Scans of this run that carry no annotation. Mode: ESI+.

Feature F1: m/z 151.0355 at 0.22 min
68.9833=61, 70.9810=20, 82.0146=23, 86.9931=100, 87.9944=18, 96.9883=24, 100.0233=22, 105.0032=53, 110.0097=41, 120.9532=19, 123.0139=28, 128.0193=53, 138.9644=23, 146.0303=22

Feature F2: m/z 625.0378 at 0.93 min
393.9700=4, 477.9897=5, 540.0063=14, 558.0172=5, 622.0283=100, 623.0323=20

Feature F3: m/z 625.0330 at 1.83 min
393.9700=3, 477.9885=5, 540.0063=13, 558.0167=4, 622.0284=100, 623.0319=20

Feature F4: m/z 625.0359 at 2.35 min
477.9900=6, 540.0058=14, 558.0175=5, 622.0287=100, 623.0324=20

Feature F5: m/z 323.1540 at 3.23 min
120.0820=7, 123.0827=9, 124.0757=18, 136.0762=71, 164.0702=100, 175.0300=5, 176.1427=5, 182.0828=17, 204.1378=9, 205.1440=6, 208.0698=7, 222.1507=10, 235.1338=5, 265.1040=5

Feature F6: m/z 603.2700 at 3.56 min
227.0597=23, 245.0694=44, 246.0750=3, 263.0814=67, 264.0836=7, 415.1643=100, 416.1667=19, 417.1723=5, 433.1734=8

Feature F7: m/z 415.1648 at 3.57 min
153.0240=3, 171.0317=4, 189.0451=5, 209.0497=17, 209.0820=4, 227.0595=57, 228.0632=7, 245.0702=100, 246.0725=10, 263.0803=57, 264.0836=8, 281.0915=3, 415.1638=8

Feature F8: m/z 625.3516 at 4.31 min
475.9939=3, 477.9883=5, 540.0058=12, 558.0165=4, 622.0288=100, 623.0328=24

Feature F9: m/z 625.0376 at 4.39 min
455.9886=3, 475.9946=3, 477.9904=5, 540.0063=13, 558.0176=5, 622.0291=100, 623.0320=19

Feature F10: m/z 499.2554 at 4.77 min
123.0407=6, 181.0843=8, 231.0933=3, 251.0958=11, 267.1194=7, 269.1061=41, 270.1101=8, 287.1164=64, 288.1213=9, 305.1279=100, 306.1303=15, 309.1296=3, 323.1386=10, 499.2555=8

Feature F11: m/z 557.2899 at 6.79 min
123.0430=27, 123.0800=10, 177.0878=11, 181.0837=16, 197.0787=13, 255.1189=8, 295.1508=13, 523.2637=11, 524.2712=33, 526.2864=9, 553.2894=8, 554.2844=100, 555.2893=35, 557.2873=9

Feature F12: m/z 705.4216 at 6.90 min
99.0446=10, 123.0431=17, 137.0556=16, 165.0529=7, 197.0781=8, 251.1287=13, 253.1480=7, 255.1216=7, 313.1601=8, 329.1621=15, 381.1834=7, 385.1807=8, 703.4219=10, 705.4210=100

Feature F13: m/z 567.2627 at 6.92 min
123.0399=5, 181.0833=5, 191.0684=6, 195.1007=5, 197.0770=6, 209.0802=6, 267.1229=6, 479.2072=4, 493.2179=4, 523.2735=8, 539.2720=6, 540.2733=6, 565.2459=94, 567.2605=100

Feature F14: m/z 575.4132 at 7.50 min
123.0420=4, 123.1174=3, 179.0688=4, 181.0833=6, 195.0997=5, 197.0791=7, 237.1087=8, 255.1189=4, 269.1329=3, 293.1350=4, 369.1873=4, 370.1937=3, 383.2013=3, 575.4127=100

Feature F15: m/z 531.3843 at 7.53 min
123.0426=25, 123.0813=7, 137.0564=12, 179.0700=12, 179.1064=6, 181.0858=8, 183.0609=7, 197.0797=10, 255.1206=16, 267.1170=7, 269.1312=8, 329.1626=6, 529.2654=6, 531.3849=100

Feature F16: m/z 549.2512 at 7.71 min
123.0415=10, 375.1709=14, 420.2381=7, 434.2061=7, 478.2338=41, 479.2401=20, 493.2647=14, 521.2538=41, 522.2565=14, 523.2700=22, 524.2662=9, 525.2956=9, 535.2737=13, 549.2498=100

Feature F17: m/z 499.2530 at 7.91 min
121.0628=47, 121.1031=44, 123.0431=87, 123.0820=42, 179.0657=52, 181.0819=100, 195.0999=63, 197.0794=42, 209.0795=38, 223.0960=50, 235.1319=69, 237.1082=86, 369.1883=47, 497.2838=38

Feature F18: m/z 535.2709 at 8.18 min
123.0422=1, 137.0571=1, 181.0865=1, 447.2148=1, 448.2591=1, 463.2859=2, 464.2953=1, 476.2590=4, 477.2596=2, 506.2355=1, 507.2744=3, 508.2823=1, 520.2476=2, 535.2711=100

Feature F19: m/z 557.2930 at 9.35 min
123.0421=100, 137.0596=22, 181.0823=55, 193.0847=20, 195.1000=33, 197.0780=27, 209.0803=26, 221.1152=22, 223.0943=38, 237.1100=49, 255.1196=25, 295.1522=23, 555.3083=20, 557.2966=21

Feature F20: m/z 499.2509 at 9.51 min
123.0423=100, 137.0575=34, 181.0830=67, 183.0631=24, 193.0836=29, 195.0991=40, 209.0793=27, 223.0930=40, 235.1308=27, 237.1089=53, 251.1265=33, 255.1202=55, 295.1474=37, 497.2658=24

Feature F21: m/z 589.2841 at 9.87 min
123.0419=100, 137.0587=48, 181.0841=46, 193.0814=32, 195.0999=28, 197.0787=46, 209.0800=42, 211.0958=28, 237.1079=30, 253.1043=23, 255.1225=42, 329.1558=43, 587.5013=63, 587.5458=44

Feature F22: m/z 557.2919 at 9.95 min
123.0416=100, 137.0580=62, 179.1049=45, 181.0849=58, 195.0980=53, 197.0794=42, 221.1149=32, 237.1098=58, 251.1281=31, 255.1215=47, 295.1492=30, 311.1464=38, 555.2907=34, 557.2869=30

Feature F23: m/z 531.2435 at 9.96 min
123.0422=100, 137.0568=50, 181.0829=46, 193.0831=27, 195.0987=31, 197.0786=51, 209.0769=29, 211.0931=34, 237.1116=30, 255.1212=38, 267.1180=21, 271.1136=31, 329.1559=19, 529.4598=85

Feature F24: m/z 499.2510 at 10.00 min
121.0621=28, 123.0411=100, 137.0578=46, 179.0680=32, 181.0844=73, 195.0990=44, 197.0773=37, 209.0798=33, 237.1094=73, 251.1237=47, 255.1198=50, 295.1504=38, 309.1647=30, 499.2522=41

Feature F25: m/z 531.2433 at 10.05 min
123.0421=100, 137.0570=38, 179.1049=23, 181.0835=54, 193.0843=28, 195.0994=32, 197.0791=41, 209.0811=27, 211.0948=25, 255.1191=30, 267.1240=23, 283.1186=24, 529.4249=25, 529.4611=44

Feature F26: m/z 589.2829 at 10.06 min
123.0423=100, 137.0575=49, 181.0844=67, 193.0840=38, 195.0990=38, 197.0785=51, 209.0785=33, 211.0936=36, 237.1081=34, 255.1219=49, 329.1569=61, 587.4374=29, 587.4984=54, 587.5463=48

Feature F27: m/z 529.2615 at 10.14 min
123.0418=100, 137.0577=40, 165.0522=23, 179.0668=22, 181.0828=33, 195.0959=18, 197.0784=27, 209.0794=38, 211.0946=32, 223.0932=21, 237.1091=24, 255.1192=30, 267.1201=30, 283.1158=31

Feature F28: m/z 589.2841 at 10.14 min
123.0416=100, 137.0567=36, 179.0685=37, 181.0833=54, 183.0640=23, 193.0828=23, 195.0985=49, 197.0784=47, 237.1132=30, 255.1208=29, 267.1170=22, 313.1602=22, 329.1566=37, 587.5449=31

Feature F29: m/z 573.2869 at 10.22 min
123.0422=100, 137.0571=77, 181.0842=74, 193.0850=36, 195.0991=33, 197.0777=58, 223.0944=38, 237.1098=45, 253.1399=33, 255.1200=48, 295.1516=38, 313.1617=30, 329.1567=44, 571.4742=33

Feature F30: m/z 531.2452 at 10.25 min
123.0418=100, 137.0578=53, 179.0692=28, 181.0841=34, 193.0829=25, 195.1001=34, 197.0797=45, 211.0937=22, 223.0939=23, 237.1093=20, 255.1209=54, 267.1198=35, 271.1157=30, 529.4207=30

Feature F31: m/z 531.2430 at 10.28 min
123.0420=100, 137.0576=53, 179.0682=34, 181.0834=55, 193.0822=29, 195.1004=26, 197.0790=43, 209.0784=58, 211.0957=45, 237.1086=24, 251.1244=24, 253.1044=24, 255.1196=73, 529.4555=26

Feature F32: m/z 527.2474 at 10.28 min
123.0421=100, 137.0572=40, 181.0826=58, 193.0821=30, 195.0990=27, 197.0798=41, 209.0785=57, 223.0935=46, 237.1101=35, 267.1178=30, 281.1377=28, 325.1570=23, 337.1667=23, 339.1757=22

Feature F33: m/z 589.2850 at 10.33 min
123.0419=100, 137.0576=37, 179.1063=27, 181.0827=50, 183.0622=26, 195.0984=30, 197.0795=50, 237.1105=37, 251.1242=29, 255.1195=43, 267.1199=33, 311.1462=30, 329.1577=53, 587.5091=33

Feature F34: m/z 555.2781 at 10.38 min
123.0421=100, 137.0573=32, 181.0833=60, 193.0840=33, 195.1003=44, 197.0786=35, 211.0908=28, 221.1143=30, 223.0955=38, 235.1300=32, 237.1088=66, 251.1243=37, 295.1505=43, 309.1664=27

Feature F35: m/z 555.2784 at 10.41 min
123.0418=99, 137.0578=63, 179.0679=44, 181.0829=71, 183.0632=33, 193.0842=48, 195.0985=51, 197.0802=52, 209.0798=39, 237.1100=100, 251.1239=59, 267.1199=37, 295.1481=37, 311.1461=36

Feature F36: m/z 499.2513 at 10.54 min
123.0420=100, 137.0583=42, 179.0680=43, 181.0835=91, 183.0632=39, 195.0980=34, 197.0781=25, 209.0784=33, 223.0949=40, 237.1096=68, 251.1260=36, 255.1202=48, 295.1542=35, 311.1436=26

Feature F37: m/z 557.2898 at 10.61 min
123.0412=92, 137.0581=58, 177.0889=34, 181.0841=100, 193.0823=33, 195.0997=49, 197.0784=58, 209.0798=76, 223.0963=34, 237.1094=100, 255.1208=40, 293.1372=31, 295.1521=57, 311.1454=52

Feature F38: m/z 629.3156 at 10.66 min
123.0425=100, 137.0577=44, 181.0825=41, 193.0812=26, 195.1002=36, 197.0787=40, 209.0775=31, 237.1098=37, 251.1266=27, 255.1217=43, 325.1645=27, 329.1579=67, 627.5308=28, 629.3145=23

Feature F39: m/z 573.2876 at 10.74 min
123.0418=100, 137.0570=44, 181.0837=75, 183.0623=30, 195.0995=56, 197.0787=50, 209.0781=31, 223.0947=26, 237.1088=64, 255.1194=53, 295.1529=28, 311.1469=28, 329.1601=26, 573.2914=31

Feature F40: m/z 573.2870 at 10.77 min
123.0422=100, 137.0576=62, 181.0841=83, 193.0852=32, 195.1004=32, 197.0786=68, 211.0942=37, 237.1098=67, 239.1256=32, 255.1202=46, 295.1509=43, 313.1613=38, 329.1555=40, 573.2911=45

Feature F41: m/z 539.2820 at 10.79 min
123.0420=100, 177.0885=37, 181.0841=74, 193.0845=41, 195.1000=43, 197.0783=41, 209.0773=47, 221.1164=36, 235.1299=33, 237.1087=75, 251.1254=41, 293.1356=35, 295.1519=50, 537.2731=33

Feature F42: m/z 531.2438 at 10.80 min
123.0417=100, 137.0575=55, 179.0679=32, 181.0833=58, 193.0831=36, 195.0998=51, 197.0785=51, 209.0782=37, 211.0927=25, 253.1411=24, 255.1207=64, 269.1373=30, 325.1588=26, 529.2699=28

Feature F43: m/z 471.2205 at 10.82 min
123.0410=100, 137.0571=34, 181.0835=51, 193.0841=27, 197.0769=39, 209.0786=65, 211.0915=18, 221.1153=20, 223.0945=39, 237.1121=26, 255.1195=20, 267.1202=29, 281.1334=21, 469.2419=31

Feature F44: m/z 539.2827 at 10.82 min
123.0414=100, 137.0563=42, 181.0833=85, 195.0991=48, 197.0793=43, 209.0787=46, 223.0942=55, 235.1295=37, 237.1092=82, 251.1249=34, 293.1341=46, 295.1535=49, 351.1768=37, 537.2985=32

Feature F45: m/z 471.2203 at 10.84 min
123.0420=100, 137.0575=34, 177.0903=22, 179.0662=21, 179.1068=22, 181.0853=35, 193.0830=24, 197.0783=24, 209.0790=64, 223.0954=33, 237.1093=36, 255.1210=34, 267.1188=26, 283.1173=21

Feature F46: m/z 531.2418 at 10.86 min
123.0417=100, 137.0573=61, 181.0826=45, 193.0833=25, 195.0993=33, 197.0782=56, 209.0795=43, 211.0943=26, 221.1157=21, 237.1110=22, 251.1227=21, 255.1212=65, 267.1196=27, 295.1508=19

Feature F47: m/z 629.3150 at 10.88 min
123.0417=100, 137.0580=44, 181.0842=72, 195.0983=48, 197.0787=60, 209.0804=42, 237.1098=62, 251.1220=29, 255.1189=69, 295.1518=39, 311.1467=34, 323.1469=31, 329.1558=71, 629.3130=33

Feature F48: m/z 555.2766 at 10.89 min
123.0416=100, 137.0568=58, 179.0686=32, 179.1064=37, 181.0830=70, 195.0997=35, 197.0765=43, 209.0789=35, 211.0935=31, 237.1094=73, 255.1203=32, 295.1502=46, 309.1633=34, 311.1490=38

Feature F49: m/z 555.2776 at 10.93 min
123.0425=100, 137.0576=31, 163.0737=39, 181.0831=82, 193.0846=31, 195.1001=43, 197.0779=47, 209.0780=38, 223.0949=35, 237.1101=67, 251.1255=39, 255.1201=32, 295.1508=48, 555.2747=32

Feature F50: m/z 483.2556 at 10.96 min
123.0424=100, 137.0579=31, 177.0885=38, 179.0681=48, 181.0840=65, 195.0997=37, 197.0786=31, 209.0782=53, 223.0951=33, 237.1093=59, 295.1522=50, 481.2427=32, 481.2761=36, 483.2544=39

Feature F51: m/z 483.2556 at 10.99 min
121.0628=39, 123.0429=88, 137.0580=41, 177.0896=55, 181.0844=82, 195.0979=38, 197.0795=39, 209.0803=55, 223.0941=48, 235.1306=44, 237.1104=100, 251.1272=38, 295.1526=61, 481.2418=46

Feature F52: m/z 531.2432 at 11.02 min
123.0416=100, 137.0574=53, 179.0683=34, 181.0840=60, 193.0815=31, 197.0786=69, 209.0766=28, 211.0930=34, 235.1312=27, 237.1101=41, 255.1202=72, 267.1202=45, 271.1143=26, 529.4162=37

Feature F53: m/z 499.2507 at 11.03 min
123.0423=100, 137.0573=45, 179.1044=36, 181.0838=81, 183.0620=35, 195.0995=68, 209.0768=38, 223.0947=52, 235.1307=34, 237.1110=73, 251.1267=58, 255.1183=49, 295.1515=34, 497.2714=32

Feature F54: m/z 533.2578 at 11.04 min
123.0422=100, 137.0575=74, 179.0692=24, 181.0826=32, 183.0634=24, 193.0845=28, 195.1005=30, 197.0789=54, 209.0804=21, 211.0943=21, 237.1107=37, 255.1219=67, 531.2761=24, 531.3916=37

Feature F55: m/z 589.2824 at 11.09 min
123.0417=100, 137.0577=53, 179.0681=32, 181.0832=77, 195.0994=38, 197.0775=76, 211.0938=49, 237.1092=51, 251.1264=29, 255.1222=44, 269.1360=32, 295.1516=26, 311.1471=30, 329.1538=59

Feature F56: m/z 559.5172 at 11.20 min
123.0426=11, 137.0566=6, 181.0845=7, 195.0975=5, 197.0789=5, 209.0786=5, 223.0942=4, 237.1098=6, 255.1220=5, 283.1145=4, 295.1519=3, 369.1885=3, 557.2895=4, 559.5168=100

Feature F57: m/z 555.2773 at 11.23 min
123.0424=100, 137.0573=44, 179.0686=35, 179.1050=31, 181.0826=54, 193.0847=45, 195.0995=54, 197.0781=45, 209.0799=36, 237.1099=71, 295.1529=53, 311.1462=38, 553.3032=31, 555.2826=29

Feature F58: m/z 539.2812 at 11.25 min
123.0421=8, 179.0680=5, 181.0845=7, 195.0987=5, 223.0950=5, 235.1302=5, 237.1089=8, 251.1232=5, 281.2950=15, 282.2793=100, 283.2833=16, 295.1512=7, 299.3057=15, 537.2623=5

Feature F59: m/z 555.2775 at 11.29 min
123.0413=100, 137.0573=54, 181.0844=95, 193.0851=45, 195.0984=70, 197.0785=75, 209.0782=71, 221.1143=42, 223.0935=54, 237.1094=94, 251.1260=50, 267.1201=42, 293.1393=44, 295.1515=70

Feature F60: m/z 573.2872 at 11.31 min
123.0413=100, 137.0571=69, 179.0670=37, 181.0847=75, 195.0994=41, 197.0789=80, 237.1107=56, 251.1260=33, 253.1383=35, 255.1214=65, 269.1385=34, 295.1513=37, 311.1457=35, 329.1601=45

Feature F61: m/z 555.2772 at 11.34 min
123.0417=100, 137.0564=50, 179.0661=44, 181.0853=85, 195.0994=59, 197.0783=57, 209.0788=46, 223.0930=39, 235.1328=42, 237.1085=82, 251.1247=42, 255.1187=52, 295.1501=41, 311.1486=45

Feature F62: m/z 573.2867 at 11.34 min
123.0414=100, 137.0575=51, 179.0679=27, 181.0835=72, 193.0838=30, 195.0999=35, 197.0780=49, 223.0941=28, 237.1108=50, 251.1255=26, 255.1186=50, 313.1603=27, 329.1594=44, 573.2894=30

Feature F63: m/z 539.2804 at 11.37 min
123.0413=52, 177.0898=19, 181.0839=30, 195.1001=16, 197.0783=17, 209.0790=17, 235.1290=17, 237.1106=27, 281.2948=22, 282.2787=100, 283.2836=27, 295.1523=21, 299.3049=20, 537.2568=15

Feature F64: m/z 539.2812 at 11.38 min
123.0422=48, 137.0570=19, 181.0827=30, 195.0995=24, 223.0941=21, 235.1290=23, 237.1094=33, 267.1187=19, 281.2939=19, 282.2805=100, 283.2828=17, 295.1510=29, 409.2186=18, 537.2937=21

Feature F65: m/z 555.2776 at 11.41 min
123.0417=100, 137.0568=55, 179.0666=36, 181.0846=65, 195.1004=61, 197.0758=38, 209.0788=47, 235.1311=55, 237.1099=73, 251.1252=49, 253.1045=31, 295.1548=31, 553.2944=37, 555.2760=35

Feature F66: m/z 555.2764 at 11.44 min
123.0420=100, 137.0584=37, 181.0830=84, 193.0840=43, 195.0998=43, 197.0785=38, 209.0793=42, 223.0936=38, 235.1303=31, 237.1084=66, 255.1199=30, 295.1540=45, 311.1479=29, 553.2986=35

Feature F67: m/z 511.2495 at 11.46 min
121.0644=45, 123.0423=100, 137.0581=40, 181.0838=56, 193.0834=42, 195.1003=42, 197.0795=43, 209.0803=45, 235.1284=29, 237.1086=71, 267.1205=43, 325.1613=33, 509.2609=44, 511.2527=29

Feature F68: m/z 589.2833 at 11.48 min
123.0421=100, 137.0585=41, 181.0835=56, 193.0828=26, 195.0977=39, 197.0790=42, 209.0783=25, 237.1097=32, 251.1240=27, 253.1041=25, 255.1213=41, 267.1207=26, 311.1462=33, 329.1569=58

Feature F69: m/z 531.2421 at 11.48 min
121.0628=31, 123.0415=100, 137.0585=35, 179.0667=33, 181.0837=58, 195.0995=34, 197.0788=52, 209.0789=49, 211.0925=32, 237.1117=39, 251.1242=28, 255.1203=42, 267.1195=43, 529.4188=35

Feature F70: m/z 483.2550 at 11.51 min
123.0414=100, 181.0840=40, 193.0831=27, 195.0998=33, 197.0770=29, 209.0801=32, 223.0939=25, 235.1317=34, 237.1098=48, 251.1272=33, 295.1522=48, 353.1951=27, 481.2654=25, 483.2557=28

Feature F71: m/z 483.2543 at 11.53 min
123.0418=100, 179.0678=42, 181.0832=78, 195.0987=50, 197.0795=43, 209.0772=65, 223.0945=67, 235.1317=39, 237.1101=95, 251.1250=43, 293.1719=42, 295.1512=51, 481.2375=49, 483.2553=42

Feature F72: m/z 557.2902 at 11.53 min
123.0417=100, 137.0568=43, 181.0829=67, 183.0608=28, 195.0997=53, 197.0783=35, 223.0938=32, 235.1299=28, 237.1094=69, 255.1202=45, 295.1539=41, 311.1456=27, 555.2684=31, 555.3110=28

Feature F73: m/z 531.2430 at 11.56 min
123.0421=100, 137.0562=52, 165.0512=20, 179.1045=28, 181.0829=65, 195.0999=26, 197.0777=58, 209.0799=38, 223.0929=22, 237.1100=50, 255.1208=74, 269.1378=31, 295.1493=21, 529.4152=28

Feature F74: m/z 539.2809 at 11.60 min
123.0422=100, 137.0573=41, 179.0694=33, 181.0834=64, 195.0984=53, 209.0777=35, 221.1153=43, 223.0949=37, 235.1299=39, 237.1097=52, 282.2815=46, 293.1731=34, 295.1530=51, 537.2565=36

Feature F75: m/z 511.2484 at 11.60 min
123.0413=100, 137.0577=47, 181.0827=64, 193.0841=40, 195.0982=35, 197.0782=36, 209.0796=67, 223.0944=42, 235.1300=34, 237.1093=56, 251.1244=43, 267.1185=39, 295.1498=33, 509.2687=35

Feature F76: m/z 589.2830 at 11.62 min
123.0425=100, 137.0568=57, 181.0839=82, 183.0626=25, 193.0838=24, 195.0982=39, 197.0771=51, 209.0787=26, 211.0924=28, 237.1087=45, 255.1188=58, 311.1432=35, 329.1563=46, 587.3109=30

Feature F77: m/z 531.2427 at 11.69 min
123.0411=100, 137.0565=60, 179.0677=21, 181.0830=44, 193.0844=42, 195.0991=20, 197.0762=56, 209.0788=44, 211.0934=40, 223.0953=21, 255.1199=68, 283.1144=21, 529.2637=24, 529.4125=24

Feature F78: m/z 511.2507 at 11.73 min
123.0421=100, 137.0572=39, 181.0834=65, 193.0807=30, 197.0781=40, 209.0778=59, 223.0946=27, 237.1102=62, 251.1240=35, 267.1211=33, 325.1596=29, 509.2501=29, 509.3034=29, 511.2495=29

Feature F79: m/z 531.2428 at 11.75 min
123.0415=100, 137.0569=49, 179.0667=29, 179.1039=21, 181.0842=45, 195.0990=26, 197.0782=44, 209.0783=34, 211.0946=37, 237.1098=33, 251.1264=23, 255.1193=48, 267.1198=35, 529.4175=25

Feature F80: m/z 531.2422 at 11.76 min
123.0417=100, 137.0570=48, 179.0682=23, 181.0840=41, 183.0611=25, 193.0843=27, 195.1004=28, 197.0793=36, 209.0783=38, 211.0932=22, 237.1092=25, 255.1203=45, 267.1218=29, 295.1536=21

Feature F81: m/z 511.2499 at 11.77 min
123.0418=100, 137.0559=27, 181.0829=63, 193.0828=35, 195.0986=30, 197.0777=35, 209.0782=63, 235.1329=24, 237.1106=60, 251.1250=27, 255.1207=25, 267.1204=36, 295.1552=25, 511.2522=28

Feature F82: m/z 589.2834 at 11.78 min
121.0623=35, 123.0419=100, 137.0579=52, 181.0840=80, 195.1001=58, 197.0775=93, 209.0778=33, 211.0927=37, 237.1099=60, 251.1266=42, 255.1202=69, 295.1525=34, 329.1568=82, 587.2961=39

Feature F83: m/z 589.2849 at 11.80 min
123.0415=92, 137.0573=66, 181.0830=100, 183.0632=27, 195.0990=48, 197.0794=57, 209.0807=29, 211.0944=34, 223.0969=28, 237.1119=35, 253.1034=31, 255.1188=60, 329.1566=51, 587.3047=30

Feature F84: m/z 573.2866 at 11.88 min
123.0413=100, 137.0562=38, 179.0672=32, 181.0830=65, 195.0991=61, 197.0786=67, 209.0773=46, 237.1073=60, 253.1401=29, 255.1203=55, 295.1509=48, 309.1678=28, 329.1566=37, 573.2933=28

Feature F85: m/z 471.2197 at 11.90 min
121.0619=29, 123.0413=100, 137.0588=38, 179.0669=32, 181.0845=71, 195.0994=35, 197.0787=59, 207.1007=29, 209.0778=58, 223.0920=47, 237.1090=40, 255.1196=33, 267.1195=35, 469.2405=43

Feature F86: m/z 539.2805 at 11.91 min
123.0419=100, 137.0567=40, 181.0834=73, 195.0979=48, 197.0796=41, 209.0786=43, 221.1144=34, 223.0945=38, 237.1091=56, 293.1379=41, 295.1499=44, 351.1794=31, 537.2592=38, 539.2843=45

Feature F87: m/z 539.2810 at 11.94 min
123.0420=100, 137.0567=25, 181.0847=58, 193.0821=29, 195.0988=36, 209.0768=31, 221.1121=25, 235.1302=27, 237.1093=53, 267.1217=23, 295.1498=34, 307.1528=22, 537.2653=27, 537.3035=23

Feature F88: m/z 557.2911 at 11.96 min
123.0418=100, 137.0585=53, 181.0834=89, 193.0840=35, 195.0988=75, 197.0766=48, 209.0789=47, 235.1308=32, 237.1098=72, 251.1245=45, 255.1182=35, 267.1223=32, 295.1523=33, 311.1457=37

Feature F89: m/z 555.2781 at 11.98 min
123.0423=100, 137.0580=48, 181.0837=94, 183.0627=28, 193.0837=51, 195.0985=55, 197.0783=44, 223.0944=27, 235.1292=34, 237.1108=58, 251.1263=47, 255.1193=28, 295.1503=39, 555.2777=33

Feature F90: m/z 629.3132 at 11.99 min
123.0416=100, 137.0577=52, 179.0698=37, 181.0840=72, 195.0988=51, 197.0790=56, 237.1083=65, 255.1219=43, 267.1213=37, 311.1459=37, 323.1461=48, 329.1561=59, 369.1890=40, 629.3177=34

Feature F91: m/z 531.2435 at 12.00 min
123.0418=100, 137.0564=53, 181.0821=48, 193.0835=21, 195.0994=37, 197.0781=42, 209.0779=32, 211.0923=25, 237.1089=29, 255.1195=50, 267.1193=24, 269.1344=22, 271.1155=24, 529.4214=29

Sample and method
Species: Ceratotherium simum simum
Acquired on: maXis
Preparation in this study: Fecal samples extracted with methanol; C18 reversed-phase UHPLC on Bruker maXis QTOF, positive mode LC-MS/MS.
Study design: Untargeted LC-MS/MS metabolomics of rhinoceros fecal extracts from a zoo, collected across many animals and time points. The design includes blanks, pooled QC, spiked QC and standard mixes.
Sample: extract: methanol; material: feces; method: C18 UHPLC, Bruker maXis QTOF, positive mode
Dataset: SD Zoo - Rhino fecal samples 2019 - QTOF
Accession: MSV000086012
